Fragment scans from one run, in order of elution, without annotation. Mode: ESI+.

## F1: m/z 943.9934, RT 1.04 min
5–20 % | 385.225, 432.105, 446.483, 471.093, 505.009, 551.620, 708.084, 781.528, 942.277
> 20 % | 943.986

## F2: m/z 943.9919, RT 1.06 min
5–20 % | 427.973, 702.612, 768.109, 772.465, 871.063
> 20 % | 283.104, 448.896, 713.865, 723.093, 943.988

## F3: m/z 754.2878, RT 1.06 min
≤ 5 % | 126.053, 277.055, 399.977, 628.433
5–20 % | 186.078, 249.150, 277.114, 479.182, 603.077
> 20 % | 276.109

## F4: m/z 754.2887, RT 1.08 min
5–20 % | 204.086, 277.108, 395.086, 479.188, 518.787, 521.727, 624.592, 711.950
> 20 % | 186.079, 276.108

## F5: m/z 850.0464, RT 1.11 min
5–20 % | 267.918, 329.090, 349.013, 479.040, 561.981, 571.591, 624.056, 808.128, 809.004
> 20 % | 807.997

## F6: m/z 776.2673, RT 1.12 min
5–20 % | 266.902, 276.121, 295.199, 348.918, 520.563, 567.814, 601.056
> 20 % | 501.197, 502.170, 776.271

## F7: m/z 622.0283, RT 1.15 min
5–20 % | 249.146, 363.333, 363.430, 389.959, 391.036, 393.026, 477.986, 551.221, 558.022
> 20 % | 622.026

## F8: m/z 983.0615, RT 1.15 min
5–20 % | 475.066, 482.775, 485.948, 588.588, 646.695, 723.108, 762.979, 828.091
> 20 % | 921.996, 923.007

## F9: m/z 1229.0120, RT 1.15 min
5–20 % | 249.179, 581.037, 699.766, 787.971, 836.576, 934.939, 965.959, 1065.766
> 20 % | 846.663, 1229.016

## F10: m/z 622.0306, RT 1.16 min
5–20 % | 303.065, 326.974, 364.290, 391.988, 393.032, 429.118, 489.102, 528.152
> 20 % | 373.961, 622.028

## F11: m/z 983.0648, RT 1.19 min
5–20 % | 314.092, 338.099, 398.019, 512.934, 568.903, 604.728, 763.864, 922.237
> 20 % | 922.008, 923.018

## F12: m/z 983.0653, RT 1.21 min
5–20 % | 535.128, 562.541, 567.935, 623.427, 777.578, 789.993, 923.005, 923.039, 924.031
> 20 % | 922.012

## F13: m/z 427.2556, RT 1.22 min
5–20 % | 187.093, 199.050, 211.144, 215.136, 232.936, 314.177, 315.087, 407.146
> 20 % | 249.157, 250.160

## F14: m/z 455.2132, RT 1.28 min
5–20 % | 197.124, 228.128, 229.191, 241.079, 251.160, 260.927, 261.118, 284.113
> 20 % | 215.142, 227.175

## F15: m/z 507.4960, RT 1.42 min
5–20 % | 178.918, 250.161, 276.857, 290.121, 311.124, 337.192, 339.227, 347.204, 382.040
> 20 % | 249.156

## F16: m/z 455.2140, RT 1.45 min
5–20 % | 197.129, 199.106, 272.006, 305.088, 320.118, 331.213, 341.877
> 20 % | 215.140, 241.081, 261.120

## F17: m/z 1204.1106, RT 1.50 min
5–20 % | 306.780, 709.179, 728.909, 804.824, 902.712, 944.867, 1062.766
> 20 % | 283.113, 943.996, 945.013

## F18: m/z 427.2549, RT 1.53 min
5–20 % | 173.940, 215.136, 229.165, 246.073, 262.043, 295.125, 296.150, 351.189, 380.192
> 20 % | 217.118

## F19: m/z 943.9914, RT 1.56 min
5–20 % | 375.025, 500.902, 507.039, 622.128, 640.003, 689.932, 825.991
> 20 % | 283.101, 496.989, 943.982

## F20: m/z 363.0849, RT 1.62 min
5–20 % | 227.012, 294.073, 332.088, 358.106
> 20 % | 237.138, 299.068, 317.083, 333.051, 335.093, 336.093

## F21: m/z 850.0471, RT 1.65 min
5–20 % | 282.968, 400.846, 474.211, 480.082, 526.561, 529.983, 600.431, 715.930, 808.998
> 20 % | 807.995

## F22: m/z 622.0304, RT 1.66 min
5–20 % | 220.130, 333.104, 352.145, 353.968, 364.088, 426.751, 493.156, 539.991, 572.016
> 20 % | 622.029

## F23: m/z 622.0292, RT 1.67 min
5–20 % | 190.976, 211.095, 284.958, 288.931, 344.920, 427.986, 470.923, 505.233, 558.010
> 20 % | 622.024

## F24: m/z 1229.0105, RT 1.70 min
5–20 % | 219.111, 283.097, 606.855, 732.655, 747.734, 806.658, 851.317, 1168.467
> 20 % | 1196.570, 1229.006

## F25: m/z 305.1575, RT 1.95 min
> 20 % | 193.122, 201.005, 205.916, 215.004, 219.019, 223.118, 231.075, 254.081, 276.191, 303.225

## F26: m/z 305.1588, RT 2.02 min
≤ 5 % | 224.114, 283.115
5–20 % | 253.042, 262.148, 263.081, 285.180, 287.099, 287.242
> 20 % | 305.156

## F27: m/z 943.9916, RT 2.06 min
5–20 % | 247.120, 433.033, 480.477, 544.851, 552.463, 557.679, 599.966, 672.006, 695.855
> 20 % | 943.994

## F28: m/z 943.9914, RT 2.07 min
5–20 % | 319.187, 697.244, 717.217, 718.077, 727.955, 741.000, 751.614, 833.183, 857.916
> 20 % | 943.998

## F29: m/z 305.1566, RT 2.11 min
5–20 % | 177.096, 179.067, 191.082, 213.119, 219.020, 241.112, 251.941, 272.055
> 20 % | 223.097, 305.157

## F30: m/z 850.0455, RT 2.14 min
5–20 % | 301.070, 370.184, 404.320, 478.874, 538.142, 653.065, 655.974, 684.205
> 20 % | 808.000, 809.001

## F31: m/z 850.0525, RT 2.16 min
5–20 % | 176.063, 470.897, 565.798, 593.000, 625.494, 656.482, 676.970, 696.031, 809.002
> 20 % | 808.002

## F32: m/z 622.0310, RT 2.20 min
5–20 % | 311.982, 315.090, 316.943, 365.977, 431.064, 452.905, 453.922, 455.984, 558.006
> 20 % | 622.027

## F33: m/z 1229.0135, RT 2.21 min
5–20 % | 233.065, 479.200, 842.309, 864.363, 864.477, 957.866, 970.241, 1099.672
> 20 % | 1096.979, 1229.015

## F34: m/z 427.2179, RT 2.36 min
5–20 % | 185.092, 199.107, 255.198, 257.050, 295.169, 311.141, 339.321, 365.255
> 20 % | 215.139, 216.144

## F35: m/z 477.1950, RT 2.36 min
5–20 % | 215.136, 252.919, 277.046, 281.082, 314.051, 360.121
> 20 % | 237.123, 263.060, 378.129, 477.202

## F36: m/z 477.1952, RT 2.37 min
5–20 % | 263.061, 279.016, 283.045, 376.161, 416.892, 442.342
> 20 % | 237.118, 281.074, 378.125, 477.191

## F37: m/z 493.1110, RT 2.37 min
5–20 % | 226.082, 292.184, 295.144, 303.068, 319.198, 362.235, 412.097, 475.201
> 20 % | 215.033, 301.075

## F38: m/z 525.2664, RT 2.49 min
5–20 % | 200.118, 227.138, 254.155, 260.069, 324.404
> 20 % | 217.119, 227.097, 244.128, 245.140, 314.170

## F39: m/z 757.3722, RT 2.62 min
> 20 % | 199.122, 340.189, 411.182, 412.184, 496.284, 512.287, 524.266, 525.268, 670.347, 757.376

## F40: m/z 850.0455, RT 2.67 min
5–20 % | 217.081, 274.100, 464.206, 532.136, 565.565, 585.655, 616.757, 663.653, 809.015
> 20 % | 808.006

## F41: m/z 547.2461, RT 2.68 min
5–20 % | 258.112, 314.137, 372.148, 418.131, 502.221, 503.235, 540.889
> 20 % | 241.079, 419.193, 547.252

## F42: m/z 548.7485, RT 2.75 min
> 20 % | 213.124, 229.154, 254.115, 258.104, 331.119, 369.142, 419.190, 484.183, 500.209, 547.248

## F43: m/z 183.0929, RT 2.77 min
5–20 % | 168.065
> 20 % | 183.091

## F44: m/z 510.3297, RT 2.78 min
5–20 % | 197.126, 214.125, 280.201, 296.119, 350.976, 403.444, 448.233, 483.965
> 20 % | 199.147, 213.123

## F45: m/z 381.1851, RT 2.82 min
> 20 % | 264.128, 270.108, 291.136, 317.168, 325.073, 327.084, 340.167, 354.134, 355.141, 373.094

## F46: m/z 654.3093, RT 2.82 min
5–20 % | 226.117, 227.123, 258.106, 276.117, 355.159, 357.137, 374.189, 385.082
> 20 % | 356.150, 373.172

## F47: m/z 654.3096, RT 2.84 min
5–20 % | 259.090, 374.162, 389.079
> 20 % | 198.126, 226.119, 227.119, 258.109, 276.114, 356.144, 373.171

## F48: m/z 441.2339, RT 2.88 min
5–20 % | 196.063, 197.064, 225.084, 230.065, 234.127, 251.138, 293.072, 323.117, 324.199
> 20 % | 229.154

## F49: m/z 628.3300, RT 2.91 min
> 20 % | 209.090, 243.141, 256.133, 284.125, 397.204, 415.216, 416.219, 419.090, 461.002, 590.368

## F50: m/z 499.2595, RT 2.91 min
> 20 % | 217.113, 272.139, 297.116, 314.174, 329.169, 346.150, 363.180, 383.020, 474.209, 475.205

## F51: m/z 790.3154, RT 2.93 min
5–20 % | 393.334, 458.131, 487.181, 690.223, 702.205, 716.318
> 20 % | 457.124, 772.299, 773.305, 790.315

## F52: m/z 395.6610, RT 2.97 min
> 20 % | 201.027, 228.042, 229.154, 266.115, 311.032, 311.083, 334.206, 339.013, 340.111, 388.130

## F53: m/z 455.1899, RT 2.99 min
5–20 % | 188.146, 226.087, 233.968, 245.126, 299.026, 316.147, 321.084, 347.967, 376.166
> 20 % | 239.088

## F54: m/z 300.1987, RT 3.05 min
5–20 % | 193.145, 214.129, 216.134, 236.080, 237.105, 240.099, 244.132
> 20 % | 202.107, 239.087, 283.111

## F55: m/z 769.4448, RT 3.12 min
5–20 % | 333.164, 537.294
> 20 % | 211.147, 409.245, 504.322, 559.307, 650.381, 656.356, 657.366, 769.455

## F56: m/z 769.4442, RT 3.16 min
5–20 % | 301.095, 308.195, 427.261, 473.223, 650.385, 657.359
> 20 % | 211.142, 559.313, 656.361, 769.443

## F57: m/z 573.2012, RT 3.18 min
5–20 % | 264.108, 284.078, 320.098, 331.191, 348.096
> 20 % | 283.075, 301.087, 319.095, 329.082, 347.097

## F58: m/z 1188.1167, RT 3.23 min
5–20 % | 331.130, 607.322, 682.854, 779.909, 865.334, 944.994, 945.995
> 20 % | 267.111, 944.001, 1037.554

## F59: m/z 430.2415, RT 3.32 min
5–20 % | 209.087, 237.221, 269.094, 283.004, 314.149, 354.080, 354.193
> 20 % | 216.127, 217.122, 263.921

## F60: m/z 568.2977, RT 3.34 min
> 20 % | 197.128, 240.094, 328.220, 338.130, 347.029, 374.716, 385.190, 413.282, 434.209, 447.984

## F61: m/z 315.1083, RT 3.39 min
5–20 % | 192.074, 207.054, 231.101, 248.989
> 20 % | 184.085, 189.098, 258.087, 259.093, 272.102, 283.083

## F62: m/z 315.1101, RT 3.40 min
5–20 % | 221.140, 259.096
> 20 % | 184.086, 185.093, 202.093, 211.082, 240.079, 253.118, 258.086, 283.088

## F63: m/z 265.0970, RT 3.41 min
5–20 % | 189.044, 220.102
> 20 % | 206.083, 207.088, 212.042, 219.089, 235.085, 247.090, 248.090, 265.094

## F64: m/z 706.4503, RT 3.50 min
5–20 % | 197.127, 215.138, 297.196, 367.265, 395.273, 451.511, 703.403
> 20 % | 296.194, 312.189, 313.195

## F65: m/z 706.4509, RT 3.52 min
5–20 % | 313.195, 396.269, 492.318
> 20 % | 197.128, 215.140, 296.196, 312.193, 367.268, 395.267, 703.400

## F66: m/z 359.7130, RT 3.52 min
> 20 % | 216.122, 223.134, 241.095, 243.138, 259.027, 277.120, 303.140, 306.996, 337.169, 337.680

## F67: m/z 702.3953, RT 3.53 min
5–20 % | 207.229, 293.125, 312.190, 367.265, 597.121, 635.274, 685.327, 686.393
> 20 % | 296.199, 702.393

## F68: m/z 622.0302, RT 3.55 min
5–20 % | 214.124, 257.132, 308.196, 312.197, 341.108, 407.276, 526.274, 540.212
> 20 % | 213.123, 622.031

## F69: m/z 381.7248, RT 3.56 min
> 20 % | 205.122, 216.121, 221.096, 226.002, 251.085, 266.179, 284.142, 307.160, 322.102, 333.179

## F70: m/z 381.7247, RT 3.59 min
> 20 % | 183.081, 183.153, 218.090, 233.126, 288.064, 329.234, 359.177, 359.685, 361.169, 362.218

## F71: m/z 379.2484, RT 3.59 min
> 20 % | 177.117, 183.152, 259.112, 260.187, 285.131, 318.985, 340.174, 343.664, 359.183, 359.680

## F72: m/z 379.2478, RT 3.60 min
> 20 % | 179.029, 183.078, 199.118, 210.100, 219.131, 220.048, 232.915, 233.091, 284.162, 354.164

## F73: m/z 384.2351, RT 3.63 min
5–20 % | 175.109, 184.153, 195.123, 246.015, 273.113, 301.096, 319.023, 337.117
> 20 % | 183.149, 205.131

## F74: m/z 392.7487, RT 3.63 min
> 20 % | 183.150, 215.121, 229.086, 239.141, 247.011, 256.005, 263.135, 266.953, 274.180, 295.940

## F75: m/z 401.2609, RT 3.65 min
> 20 % | 183.991, 218.083, 255.093, 277.096, 306.155, 335.112, 336.964, 369.190, 381.195, 385.199

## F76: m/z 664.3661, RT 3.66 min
≤ 5 % | 226.082, 436.224, 457.052, 664.375
5–20 % | 230.156, 311.171, 339.165
> 20 % | 229.154, 326.207, 327.210

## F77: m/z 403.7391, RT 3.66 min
> 20 % | 209.065, 218.095, 223.046, 261.138, 341.154, 356.191, 359.183, 379.686, 381.693, 403.739

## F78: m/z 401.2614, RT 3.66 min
> 20 % | 182.123, 182.995, 197.124, 236.119, 261.134, 282.160, 295.115, 303.157, 339.228, 360.686

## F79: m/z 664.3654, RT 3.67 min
≤ 5 % | 213.129, 230.158, 294.151, 474.155
5–20 % | 226.084, 311.171, 327.212, 339.165
> 20 % | 229.154, 326.207

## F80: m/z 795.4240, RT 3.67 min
5–20 % | 225.119, 329.187, 440.257, 441.268
> 20 % | 213.122, 230.112, 354.165, 439.251, 467.252, 468.250

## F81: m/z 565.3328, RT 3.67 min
5–20 % | 181.072, 240.133, 270.158, 342.160, 369.168, 436.698, 439.165
> 20 % | 229.154, 326.215, 327.208

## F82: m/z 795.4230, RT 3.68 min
5–20 % | 197.127, 213.096, 243.136
> 20 % | 230.113, 354.168, 355.169, 439.251, 440.254, 467.248, 468.260

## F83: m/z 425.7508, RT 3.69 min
> 20 % | 215.141, 218.108, 242.048, 247.983, 284.131, 297.062, 343.962, 386.002, 395.182, 423.108

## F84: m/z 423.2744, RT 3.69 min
> 20 % | 233.072, 262.134, 264.075, 266.087, 267.085, 274.981, 328.137, 335.068, 403.219, 411.194

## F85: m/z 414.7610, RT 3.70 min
> 20 % | 191.145, 217.042, 252.238, 254.109, 260.089, 276.114, 372.684, 373.177, 396.230, 408.688

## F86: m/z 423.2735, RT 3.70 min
> 20 % | 174.072, 262.125, 287.144, 296.096, 298.137, 303.169, 323.037, 328.177, 379.182, 403.217

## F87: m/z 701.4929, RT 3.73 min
5–20 % | 215.142, 244.119, 322.132, 376.708, 380.072, 415.070, 555.785, 559.186, 574.257
> 20 % | 701.488

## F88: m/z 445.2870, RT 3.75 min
> 20 % | 210.130, 219.117, 229.159, 287.057, 300.940, 331.695, 351.666, 387.698, 425.726, 429.156

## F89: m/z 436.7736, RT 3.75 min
> 20 % | 183.142, 186.091, 188.130, 221.141, 225.127, 295.153, 339.220, 349.020, 419.227, 435.070

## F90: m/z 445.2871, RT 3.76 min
> 20 % | 219.124, 222.143, 240.131, 243.122, 288.107, 291.139, 326.139, 396.188, 404.134, 425.226

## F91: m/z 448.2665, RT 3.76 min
> 20 % | 222.139, 301.162, 303.179, 328.180, 356.146, 370.230, 390.134, 391.158, 425.216, 442.065

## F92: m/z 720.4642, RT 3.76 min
5–20 % | 197.133, 198.129, 229.160, 312.190, 327.212, 367.263, 395.267, 492.326
> 20 % | 296.194, 326.206

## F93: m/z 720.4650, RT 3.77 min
5–20 % | 197.131, 229.156, 312.195, 393.244, 465.200, 573.260
> 20 % | 296.196, 326.210, 327.209, 395.268

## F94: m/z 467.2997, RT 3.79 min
> 20 % | 215.138, 226.077, 250.111, 253.017, 276.140, 326.110, 354.067, 392.208, 393.724, 395.184

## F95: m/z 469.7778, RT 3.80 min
> 20 % | 216.123, 229.150, 269.969, 295.183, 315.151, 359.670, 365.178, 368.964, 376.055, 447.749

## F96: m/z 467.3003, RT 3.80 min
> 20 % | 219.120, 222.143, 246.048, 287.061, 309.183, 330.172, 379.718, 394.134, 427.265, 447.239

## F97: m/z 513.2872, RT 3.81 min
5–20 % | 199.145, 217.134, 246.116, 359.214, 442.251
> 20 % | 245.114, 342.180, 427.265, 455.265, 472.296

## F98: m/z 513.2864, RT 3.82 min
5–20 % | 199.110, 227.107, 456.267, 487.285
> 20 % | 245.117, 278.162, 342.181, 427.274, 455.264, 472.292

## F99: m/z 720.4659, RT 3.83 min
5–20 % | 197.126, 297.205, 367.274, 393.247, 395.265, 464.317
> 20 % | 229.154, 296.194, 326.207, 327.210

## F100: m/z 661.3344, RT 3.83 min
5–20 % | 452.172
> 20 % | 245.132, 263.141, 264.149, 320.160, 360.187, 361.197, 362.199, 417.209, 418.213

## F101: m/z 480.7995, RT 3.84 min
> 20 % | 193.101, 225.143, 226.115, 244.943, 271.133, 272.120, 331.896, 392.984, 407.196, 437.835

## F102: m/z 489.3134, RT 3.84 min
> 20 % | 200.143, 221.134, 226.117, 319.950, 340.156, 375.156, 399.673, 453.197, 469.284, 471.245

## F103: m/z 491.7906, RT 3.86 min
> 20 % | 177.109, 247.098, 262.121, 278.050, 318.962, 374.983, 393.212, 437.064, 469.254, 469.799

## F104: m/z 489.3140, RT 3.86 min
> 20 % | 177.115, 190.095, 196.082, 213.128, 295.267, 383.199, 419.203, 424.120, 453.257, 454.071

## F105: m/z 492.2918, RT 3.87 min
> 20 % | 210.152, 211.101, 236.076, 249.117, 281.949, 337.167, 372.142, 403.123, 413.668, 425.189

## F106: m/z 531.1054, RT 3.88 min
5–20 % | 278.048, 335.129, 337.205, 355.921, 363.169, 380.067, 405.237, 489.280, 514.753
> 20 % | 277.046

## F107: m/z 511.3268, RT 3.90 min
> 20 % | 229.120, 229.158, 255.075, 278.056, 309.194, 327.198, 343.179, 394.193, 436.259, 455.267

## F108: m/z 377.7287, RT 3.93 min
5–20 % | 198.129, 259.995, 294.173, 297.214, 319.658, 365.258, 367.261
> 20 % | 197.130, 263.137, 296.196

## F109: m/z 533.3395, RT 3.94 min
> 20 % | 177.121, 287.158, 299.079, 306.952, 309.189, 321.150, 326.219, 344.024, 454.261, 478.980

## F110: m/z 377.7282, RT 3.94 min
5–20 % | 263.138, 267.085, 294.178, 296.244, 297.203, 360.195, 365.256, 367.270
> 20 % | 197.130, 296.197

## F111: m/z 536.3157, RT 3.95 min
5–20 % | 204.091, 221.146, 229.202, 315.166, 337.107, 447.216
> 20 % | 229.155, 230.157, 239.086, 326.208

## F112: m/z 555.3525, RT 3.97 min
> 20 % | 177.107, 229.206, 287.145, 356.175, 360.191, 372.840, 439.356, 477.758, 492.184, 532.747

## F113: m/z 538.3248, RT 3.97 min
> 20 % | 177.112, 217.124, 229.151, 230.155, 241.071, 326.207, 371.205, 413.044, 415.383, 535.786

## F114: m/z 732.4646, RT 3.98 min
≤ 5 % | 181.131, 231.161, 560.159, 604.753
5–20 % | 407.255, 612.005
> 20 % | 209.130, 229.154, 326.206, 327.211

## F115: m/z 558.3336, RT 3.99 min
> 20 % | 177.121, 210.109, 269.181, 275.088, 332.995, 377.965, 434.040, 452.153, 491.303, 551.335

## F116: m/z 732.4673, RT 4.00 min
5–20 % | 309.201, 425.271, 502.510, 570.114
> 20 % | 209.129, 229.157, 308.197, 326.206, 327.215, 407.266

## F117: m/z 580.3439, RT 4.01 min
> 20 % | 177.107, 267.173, 311.149, 311.897, 389.733, 415.184, 430.233, 440.212, 461.974, 569.307

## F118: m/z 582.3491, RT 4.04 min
> 20 % | 219.116, 240.952, 350.188, 404.944, 410.866, 504.187, 514.729, 523.256, 579.314, 579.820

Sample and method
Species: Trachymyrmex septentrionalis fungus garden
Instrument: maXis
Study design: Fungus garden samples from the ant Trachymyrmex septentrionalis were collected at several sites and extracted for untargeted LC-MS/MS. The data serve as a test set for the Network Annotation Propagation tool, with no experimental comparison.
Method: C18 reversed phase, ESI, maXis Q-TOF
Material: fungus garden
Extract: dichloromethane/methanol
Dataset: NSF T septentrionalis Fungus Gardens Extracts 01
